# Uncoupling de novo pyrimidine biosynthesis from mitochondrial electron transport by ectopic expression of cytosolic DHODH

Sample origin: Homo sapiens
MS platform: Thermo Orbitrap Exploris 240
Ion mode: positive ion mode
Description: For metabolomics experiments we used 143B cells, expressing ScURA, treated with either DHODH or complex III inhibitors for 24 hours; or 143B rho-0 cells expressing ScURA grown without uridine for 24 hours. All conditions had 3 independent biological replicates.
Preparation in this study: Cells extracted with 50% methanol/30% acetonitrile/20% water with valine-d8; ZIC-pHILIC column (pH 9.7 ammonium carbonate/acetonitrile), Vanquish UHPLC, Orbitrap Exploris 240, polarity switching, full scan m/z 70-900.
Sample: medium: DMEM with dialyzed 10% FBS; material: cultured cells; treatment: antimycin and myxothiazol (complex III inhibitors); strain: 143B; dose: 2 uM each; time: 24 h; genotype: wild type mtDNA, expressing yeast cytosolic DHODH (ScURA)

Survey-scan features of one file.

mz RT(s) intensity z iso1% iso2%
115.088 99 1.0e5 - - -
475.170 99 9.7e4 - - -
166.107 99 9.5e4 - - -
435.177 99 8.7e4 - - -
381.167 99 8.6e4 - - -
148.097 99 8.4e4 - - -
123.040 99 6.8e4 - - -
414.270 99 6.8e4 - - -
202.107 100 1.1e6 1 10 -
184.097 100 5.9e5 - - -
355.064 100 5.4e5 1 24 -
453.188 100 4.0e5 1 16 -
156.081 100 3.8e5 - - -
264.082 100 3.3e5 - - -
105.074 100 2.9e5 - - -
461.211 100 2.9e5 - - -
227.175 100 2.0e5 - - -
273.091 100 1.3e5 - - -
212.088 100 1.3e5 - - -
354.036 100 1.3e5 - - -
100.039 100 1.2e5 - - -
90.091 100 1.0e5 - - -
232.112 100 8.1e4 - - -
101.060 100 7.7e4 - - -
139.050 100 6.7e4 - - -
140.071 100 6.6e4 - - -
258.074 101 3.4e5 - - -
168.123 101 1.9e5 - - -
232.154 101 1.8e5 - - -
90.055 101 1.4e5 - - -
102.091 101 1.1e5 - - -
198.953 101 1.0e5 - - -
193.095 101 8.4e4 - - -
240.152 101 7.5e4 - - -
173.117 101 7.4e4 - - -
306.122 101 6.7e4 - - -
74.096 101 3.7e5 - - -
436.342 101 3.6e5 1 25 -
191.082 101 1.3e5 - - -
155.154 101 9.9e4 - - -
362.059 101 8.6e4 - - -
304.074 101 7.8e4 - - -
284.197 101 7.0e4 - - -
146.165 102 3.7e5 - - -
509.185 102 1.1e5 - - -
115.088 102 1.0e5 - - -
89.107 102 1.0e5 - - -
178.107 102 9.9e4 - - -
114.094 103 2.2e5 - - -
173.071 104 2.2e5 - - -
160.076 104 2.1e5 - - -
399.028 104 1.3e5 - - -
144.982 104 1.1e5 - - -
488.227 105 1.2e5 - - -
72.081 106 1.3e5 - - -
110.060 107 1.3e5 - - -
134.081 107 8.9e4 - - -
167.093 108 2.9e5 - - -
256.059 108 1.2e5 - - -
142.948 108 9.0e4 - - -
445.165 109 2.3e5 - - -
203.103 109 6.8e4 - - -
166.975 112 1.1e5 - - -
362.023 113 8.2e4 - - -
212.033 116 1.6e5 - - -
212.090 117 6.8e4 - - -
234.918 118 9.4e4 - - -
296.052 119 1.4e5 - - -
62.982 119 8.8e4 - - -
168.946 119 7.3e4 - - -
85.076 120 1.1e6 - - -
74.060 120 1.0e6 - - -
103.087 120 5.6e5 - - -
98.071 120 4.0e5 - - -
101.071 120 1.8e5 - - -
150.055 120 8.5e4 - - -
128.954 122 3.2e5 - - -
319.055 130 7.5e4 - - -
136.112 130 6.7e4 - - -
405.200 138 7.2e4 - - -
85.076 140 6.3e5 - - -
74.060 140 4.3e5 - - -
98.071 140 3.2e5 - - -
103.087 140 2.0e5 - - -
85.076 144 5.9e5 - - -
98.071 144 1.6e5 - - -
112.087 144 1.1e5 - - -
680.481 146 9.9e4 - - -
261.121 146 3.5e5 1 14 -
251.185 146 1.4e5 - - -
332.186 146 1.2e5 - - -
396.332 147 1.1e5 - - -
663.454 147 8.0e4 - - -
98.071 148 1.1e6 - - -
360.363 148 5.2e5 1 23 -
241.204 148 3.8e5 2 37 -
214.253 148 3.8e5 1 18 -
74.060 148 3.7e5 - - -
101.071 148 3.1e5 - - -
272.258 148 2.8e5 - - -
